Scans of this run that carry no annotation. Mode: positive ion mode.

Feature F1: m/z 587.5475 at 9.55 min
80.9500: 3
166.0942: 2
180.1039: 2
184.8603: 3
187.0346: 3
206.0887: 3
216.9196: 3
226.9500: 2
241.2517: 3
252.8667: 2
252.9011: 3
253.2172: 3
286.8736: 2
313.8245: 3
319.1152: 2
341.1464: 3
342.0998: 3
350.8210: 4
352.8936: 3
357.0071: 3
394.8880: 2
397.2137: 2
420.9120: 3
420.9469: 2
434.8593: 2
476.0029: 3
509.3295: 2
523.4254: 3
558.0208: 5
583.6760: 5
584.0876: 7
584.7276: 14
585.0582: 2
585.4296: 3
585.4775: 5
587.5508: 100

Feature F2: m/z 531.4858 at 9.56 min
85.0652: 5
90.9770: 20
120.9874: 5
132.9833: 5
158.9504: 7
158.9691: 13
162.9978: 7
163.0773: 7
192.9231: 7
197.0783: 5
206.1110: 4
221.2330: 7
226.9502: 100
227.9539: 10
233.0315: 6
250.1098: 7
256.0045: 4
267.0236: 4
297.8993: 4
314.2770: 5
333.2280: 4
357.8773: 5
360.8431: 4
361.2895: 5
364.9780: 4
367.9170: 5
376.3352: 9
396.8873: 6
447.7091: 4
462.2032: 6
485.3116: 5
502.0461: 4
514.4845: 7
528.5005: 6
529.3986: 22
531.4846: 74

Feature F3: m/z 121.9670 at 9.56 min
121.9662: 100
122.0688: 18
122.0931: 18

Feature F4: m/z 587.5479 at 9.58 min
80.9490: 13
90.9773: 7
117.9613: 4
148.9286: 4
178.1696: 4
182.8968: 4
184.8903: 4
191.9580: 4
195.9711: 5
208.9173: 5
209.0697: 5
216.9251: 11
228.9409: 5
254.9837: 6
290.8510: 5
294.9497: 6
313.0451: 4
327.9031: 4
352.9062: 3
352.9983: 4
375.3436: 4
382.3641: 4
414.9925: 5
454.8770: 4
516.9545: 3
555.4239: 4
558.0081: 4
559.0312: 4
584.0521: 9
584.3956: 12
584.8817: 4
585.0768: 8
585.2584: 6
585.3822: 3
585.4461: 10
587.5474: 100

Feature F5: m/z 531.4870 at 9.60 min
90.9768: 8
115.9638: 2
121.0910: 2
125.0789: 2
132.9887: 2
158.9650: 9
183.1020: 2
193.9934: 2
195.9631: 2
209.2579: 3
226.9509: 25
235.9608: 1
236.9908: 1
249.0230: 2
278.8043: 1
296.9402: 2
296.9923: 2
318.9592: 2
330.1587: 2
359.8519: 1
362.9254: 4
375.2271: 2
385.8546: 2
394.8833: 3
447.1395: 4
461.1805: 1
486.7888: 3
504.5615: 1
504.6630: 2
528.3351: 1
529.2656: 2
529.3439: 2
529.3776: 1
529.4626: 2
529.5151: 2
531.4915: 100

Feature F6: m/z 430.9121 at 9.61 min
82.9442: 7
90.9774: 11
107.9678: 6
108.9767: 7
129.9907: 7
158.9390: 5
158.9620: 45
165.0974: 8
184.8947: 8
203.0566: 7
226.9502: 100
239.0844: 6
252.8836: 5
261.0732: 6
275.9548: 5
288.1594: 7
309.2061: 5
320.8600: 7
320.9201: 4
362.2816: 5
362.9293: 7
365.1329: 9
369.1468: 9
370.9572: 6
373.2437: 5
375.2506: 5
428.2954: 11
428.3301: 6
429.2767: 7
429.3105: 8
429.3668: 8

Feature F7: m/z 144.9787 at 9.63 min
121.9353: 3
121.9657: 100
123.9632: 3
131.9626: 13
133.9578: 2
144.9810: 23

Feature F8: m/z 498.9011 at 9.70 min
90.9765: 10
156.0208: 9
158.9636: 25
162.9057: 7
190.9764: 7
226.9511: 100
248.0228: 5
250.9722: 10
251.0521: 6
258.2732: 9
280.1586: 6
284.0611: 6
284.8122: 5
316.9943: 5
320.8355: 9
327.8662: 5
327.9037: 11
333.8918: 7
362.0022: 6
362.1801: 6
362.9230: 11
364.9338: 6
365.1356: 9
372.9637: 7
382.9442: 5
388.8571: 5
404.7444: 8
418.9867: 6
430.9157: 6
432.9295: 7
433.2197: 6
465.3007: 5
496.3219: 9
496.8459: 11

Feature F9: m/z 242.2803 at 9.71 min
85.1009: 5
91.9801: 4
99.1167: 5
107.9675: 4
127.1445: 5
133.9747: 5
172.9790: 3
184.1008: 3
187.1159: 4
242.2827: 100

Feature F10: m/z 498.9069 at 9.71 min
82.9419: 6
90.9786: 14
117.9522: 11
137.0948: 11
147.0072: 8
158.9623: 27
159.9396: 10
161.9680: 12
170.0353: 12
184.8922: 13
191.0136: 9
226.9164: 10
226.9507: 100
235.1365: 7
242.9339: 6
243.0942: 8
268.1142: 7
284.3022: 8
285.9001: 7
309.1715: 7
318.8811: 7
360.1601: 7
362.9339: 12
365.1645: 6
368.8416: 9
388.8508: 8
407.7835: 6
430.9034: 18
458.3533: 8
458.8671: 6
477.3026: 8
483.3216: 6
496.5745: 7
496.8267: 7
496.9664: 9
497.3460: 13

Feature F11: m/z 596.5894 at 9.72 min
90.9773: 10
97.1057: 8
112.1224: 7
123.0394: 8
148.0628: 6
158.9628: 9
184.8885: 8
191.0135: 6
200.9539: 7
215.9988: 8
216.9214: 10
226.9179: 6
226.9543: 63
256.2716: 8
258.8972: 8
293.7150: 6
294.9351: 9
302.3009: 9
312.3322: 11
313.2676: 11
340.3566: 8
356.2845: 7
362.9290: 11
430.9197: 12
445.8050: 6
463.2293: 9
502.9651: 6
514.2676: 6
559.3663: 8
577.5706: 7
578.5923: 32
579.5880: 37
593.6000: 11
594.3461: 9
594.6158: 8
596.5977: 100

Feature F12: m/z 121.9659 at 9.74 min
121.0932: 4
121.9655: 100
122.0764: 22
122.0962: 15

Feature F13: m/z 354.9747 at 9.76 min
90.9761: 100
150.9889: 22
158.9470: 32
158.9648: 26
173.0747: 37
190.9069: 27
193.9899: 41
205.0698: 36
216.9205: 66
218.0815: 36
219.9198: 38
221.0977: 42
229.1879: 30
240.8996: 36
263.1994: 44
272.9763: 27
288.8388: 27
293.8119: 25
297.1229: 36
304.9941: 45
321.1714: 42
353.1903: 45

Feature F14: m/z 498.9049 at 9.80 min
82.9485: 10
90.9794: 27
121.0603: 7
158.9655: 44
159.1368: 6
181.0893: 7
185.8896: 4
203.0596: 8
226.9509: 100
237.1911: 6
251.1147: 6
263.9611: 5
283.2592: 6
294.9375: 9
298.9154: 5
302.9636: 5
304.9771: 4
316.0046: 5
325.1260: 5
327.1338: 7
361.1592: 5
362.9281: 24
364.9755: 14
375.1064: 5
383.0362: 7
385.9897: 5
388.8658: 5
399.2402: 9
400.2325: 5
431.9131: 7
436.9977: 5
460.0090: 6
494.2798: 5
496.8364: 6
496.9969: 7
497.2649: 5

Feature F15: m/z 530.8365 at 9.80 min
90.9774: 27
134.9536: 5
158.9624: 34
162.9973: 4
171.9083: 3
178.8993: 3
184.8810: 5
189.0180: 4
191.0197: 6
195.9755: 4
216.9263: 4
221.1111: 4
226.9492: 100
295.8947: 3
309.1317: 4
354.1553: 3
362.9291: 6
363.0798: 4
363.9384: 5
369.0157: 3
394.8892: 4
397.1525: 3
400.9170: 3
420.7982: 3
462.8716: 3
464.9805: 6
471.2702: 3
472.9937: 5
487.2834: 4
487.3820: 4
488.0489: 3
493.0179: 5
517.4829: 5
528.2516: 6
528.3196: 4
529.2635: 7

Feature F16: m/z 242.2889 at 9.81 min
85.1016: 100
90.9751: 41
107.9685: 66
116.9711: 60
134.0710: 29
175.0609: 29
184.8926: 59
201.1236: 29
208.0913: 28
210.8271: 41

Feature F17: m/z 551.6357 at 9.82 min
80.9480: 2
89.0594: 3
90.9784: 6
95.0882: 3
107.9655: 3
158.9650: 5
162.9965: 3
184.8888: 2
203.0468: 4
211.0317: 3
216.9230: 6
217.0229: 3
226.9534: 10
246.9485: 2
264.2682: 3
277.9478: 3
298.3479: 18
313.0293: 2
319.1477: 3
327.1648: 3
344.9388: 2
406.2580: 4
409.1136: 3
414.9437: 3
415.2407: 3
425.0145: 4
442.9892: 3
481.1566: 2
481.2043: 3
486.7643: 3
486.9975: 3
530.3479: 4
548.2474: 6
548.5542: 3
550.0639: 2
551.6291: 100

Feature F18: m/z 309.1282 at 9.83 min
90.9741: 6
165.0534: 5
187.1010: 6
195.9676: 5
241.0423: 6
243.9419: 5
247.9963: 5
249.1512: 5
251.0905: 7
269.0719: 5
307.1687: 5
309.1295: 100

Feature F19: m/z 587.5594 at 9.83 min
90.9260: 6
172.9815: 6
199.9460: 4
202.8980: 4
216.9217: 15
226.9506: 12
235.9665: 4
245.2244: 5
248.9474: 8
250.2470: 4
254.9807: 3
259.1267: 4
279.0452: 4
284.1134: 4
309.2929: 4
330.2238: 4
340.3618: 3
346.9263: 6
352.8929: 5
374.8797: 4
395.2583: 5
413.2254: 4
416.9981: 7
420.8639: 6
434.0877: 4
442.9579: 4
451.1709: 4
451.9863: 3
471.2631: 4
527.2200: 4
530.4706: 5
540.8952: 4
546.9758: 4
585.8879: 7
586.0547: 4
587.5508: 100

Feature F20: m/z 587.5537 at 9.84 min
80.9476: 4
90.9748: 5
95.0892: 6
135.0056: 4
158.9725: 6
175.0645: 7
215.9767: 4
216.9212: 21
226.9417: 8
237.9803: 4
243.0104: 6
248.8676: 4
256.9450: 4
286.8753: 3
292.9775: 3
311.9673: 4
315.0133: 5
331.9601: 5
344.3047: 4
352.8920: 12
421.1842: 4
428.9863: 4
459.3082: 7
499.3383: 4
515.3796: 4
517.2680: 9
519.0309: 4
540.8289: 5
543.3482: 7
549.3732: 4
572.5948: 4
583.8973: 4
585.3820: 8
585.4817: 4
585.5433: 4
587.5491: 100

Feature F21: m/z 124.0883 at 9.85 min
83.0605: 2
107.0599: 1
124.0866: 100

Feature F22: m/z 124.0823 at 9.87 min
83.0621: 100
84.0429: 83

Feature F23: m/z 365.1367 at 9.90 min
90.9784: 35
92.9825: 7
108.9873: 3
118.9705: 7
158.9638: 14
163.0338: 5
176.9825: 7
197.9716: 7
226.9478: 22
227.9547: 9
228.8615: 4
228.9547: 6
239.2076: 5
298.9185: 4
322.9741: 4
349.2042: 3
363.2048: 5
363.3094: 6
365.1363: 100

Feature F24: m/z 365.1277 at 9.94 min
89.0601: 15
90.9794: 74
132.9913: 13
158.9637: 28
161.0198: 16
164.1178: 13
170.0315: 14
180.9120: 9
181.0844: 9
195.1007: 11
200.9816: 10
220.9102: 8
222.1158: 11
226.9506: 100
228.9542: 9
230.9842: 23
240.9598: 8
253.0429: 8
295.1085: 8
363.1611: 17
363.2944: 16

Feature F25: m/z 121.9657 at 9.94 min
98.9498: 4
121.9661: 100

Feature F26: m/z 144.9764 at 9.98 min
121.9663: 100
122.9676: 3
123.9650: 3
131.9611: 11

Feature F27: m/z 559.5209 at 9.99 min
90.9751: 5
179.1438: 5
184.8888: 5
184.9852: 4
185.9872: 7
218.9183: 12
226.9499: 21
231.0550: 6
256.9124: 4
260.9834: 5
285.2968: 5
320.9573: 4
322.9693: 4
327.2109: 4
329.2319: 4
362.8322: 5
386.9851: 4
391.2080: 5
394.0733: 4
416.9677: 4
421.0773: 4
455.2979: 4
478.9706: 5
480.0800: 4
515.3165: 9
515.5055: 4
516.3255: 5
521.0040: 5
556.1352: 4
556.3211: 5
556.4330: 4
557.2214: 4
557.4379: 5
557.4785: 6
557.5139: 4
559.5171: 100

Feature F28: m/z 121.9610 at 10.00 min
98.9466: 89
105.0711: 100

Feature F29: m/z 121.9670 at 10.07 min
81.0724: 6
121.9660: 100

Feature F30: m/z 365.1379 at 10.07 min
90.9611: 13
90.9775: 20
158.9614: 25
162.0443: 6
226.9315: 5
226.9523: 11
230.9784: 5
249.9008: 8
262.0770: 5
299.1899: 5
320.1819: 10
321.0514: 7
321.8484: 8
322.9711: 7
348.1749: 5
365.1334: 100

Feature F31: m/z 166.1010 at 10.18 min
83.0593: 5
107.9650: 7
118.9481: 6
124.0852: 100
125.0884: 10
141.0495: 6
148.0858: 9

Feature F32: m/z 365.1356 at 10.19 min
90.9761: 59
91.9812: 11
100.0731: 8
129.0941: 8
132.9877: 6
158.9631: 79
161.0171: 6
176.9749: 6
184.8864: 8
200.8980: 7
226.9479: 40
229.0463: 7
229.0731: 12
238.2484: 7
240.9605: 6
250.8589: 5
262.1068: 5
295.1320: 7
320.0573: 5
326.9867: 8
345.1667: 5
363.1390: 5
363.2056: 9
365.1379: 100

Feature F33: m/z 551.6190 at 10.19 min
80.9514: 13
156.0808: 17
159.1205: 16
177.0461: 10
179.0303: 15
181.0847: 10
184.8863: 12
186.1271: 20
255.2075: 9
268.2725: 9
292.9555: 8
296.3313: 13
298.2487: 9
298.3472: 100
299.3492: 21
315.2445: 13
339.1093: 10
340.9531: 11
346.9683: 12
399.1544: 12
414.7823: 12
419.3495: 8
492.3151: 7
536.2093: 10
548.3707: 7
549.2958: 10
549.3760: 10
549.5711: 9
549.9531: 11

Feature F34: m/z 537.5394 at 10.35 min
90.9802: 7
101.0732: 4
129.9884: 7
158.9595: 6
165.9265: 5
181.0868: 10
189.9376: 5
197.0012: 6
200.9456: 13
206.8902: 5
207.0220: 5
226.9498: 5
245.1132: 5
248.9707: 6
252.8735: 5
253.0424: 5
281.2921: 20
282.1284: 4
282.2760: 100
283.2864: 23
289.8037: 4
299.3054: 26
300.3076: 10
311.2933: 6
330.9781: 5
331.9415: 5
336.9290: 19
368.9582: 8
376.8865: 4
387.9157: 5
402.9738: 10
474.9753: 4
493.8332: 5
535.4357: 5
535.8865: 5
537.5425: 61

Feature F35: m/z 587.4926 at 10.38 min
119.0275: 9
136.1037: 8
158.9610: 21
212.9115: 9
216.9250: 14
226.9661: 19
233.0301: 7
237.1071: 8
252.9630: 8
272.9793: 11
284.9173: 11
289.0124: 9
314.9969: 9
329.3679: 13
335.9871: 11
348.9761: 9
352.8981: 27
366.9712: 8
420.9005: 12
422.9648: 7
423.2014: 12
470.9828: 18
495.2684: 13
518.3730: 9
518.9507: 7
518.9879: 10
519.9568: 8
522.0063: 7
539.5370: 7
541.9315: 7
549.3262: 9
584.5239: 7
585.2352: 7
585.4274: 7
585.5665: 7
587.4966: 100

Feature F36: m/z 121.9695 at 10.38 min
121.9653: 100
122.0967: 12

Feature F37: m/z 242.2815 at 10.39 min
85.1034: 10
86.1019: 5
107.9681: 22
130.9717: 3
173.9839: 3
185.1099: 4
203.0899: 4
203.1197: 4
242.2848: 100

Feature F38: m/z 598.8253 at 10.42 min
90.9764: 31
120.9874: 9
132.9845: 8
156.9870: 8
158.9651: 25
191.0091: 8
202.0187: 7
217.0073: 8
226.9491: 100
227.9478: 7
263.9637: 6
265.9612: 6
294.9362: 7
313.9108: 5
318.0221: 5
324.9827: 7
326.2077: 7
326.8981: 10
336.9836: 9
337.1033: 5
360.9724: 5
362.9268: 47
392.9363: 5
394.9541: 5
408.8937: 5
430.9024: 12
464.9716: 6
487.9718: 7
528.9868: 6
539.0070: 5
578.3880: 7
594.9492: 5
595.3834: 10
595.5879: 8
596.3843: 6
597.0289: 7

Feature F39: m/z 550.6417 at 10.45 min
107.9703: 16
140.0540: 18
156.9472: 22
184.8856: 16
192.9118: 13
216.9345: 27
226.9508: 59
243.9395: 34
257.1301: 18
257.9482: 15
260.0073: 16
264.2728: 19
267.1172: 13
294.2339: 15
296.3314: 52
298.3474: 100
299.3547: 20
345.0051: 14
345.2309: 16
360.3033: 22
413.2416: 14
426.0664: 18
440.8568: 13
442.5072: 15
475.2466: 25
481.0025: 13
481.2063: 16
481.9580: 20
482.1952: 13
486.8815: 15
486.9874: 18
509.0003: 14
511.9636: 22
545.1834: 13
547.3444: 22
548.6237: 20

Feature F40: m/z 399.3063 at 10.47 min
90.9784: 13
104.0180: 11
121.1034: 8
148.0029: 8
156.1390: 5
158.9607: 12
165.0162: 9
177.9837: 5
184.8898: 7
191.1749: 6
203.0618: 6
205.1605: 11
226.9553: 5
283.2684: 7
354.9796: 7
397.2803: 5
397.3309: 6
399.3085: 100

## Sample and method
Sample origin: Homo sapiens
Acquired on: impact
Study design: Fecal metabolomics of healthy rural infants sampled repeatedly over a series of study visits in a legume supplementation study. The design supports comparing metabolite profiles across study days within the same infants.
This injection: material: feces; extract: ethanol-water (9:1); clinical group: healthy; time: day 24; method: C18 reverse phase, ESI positive, Maxis Impact HD
Project: Malawi Legume Study
Accession: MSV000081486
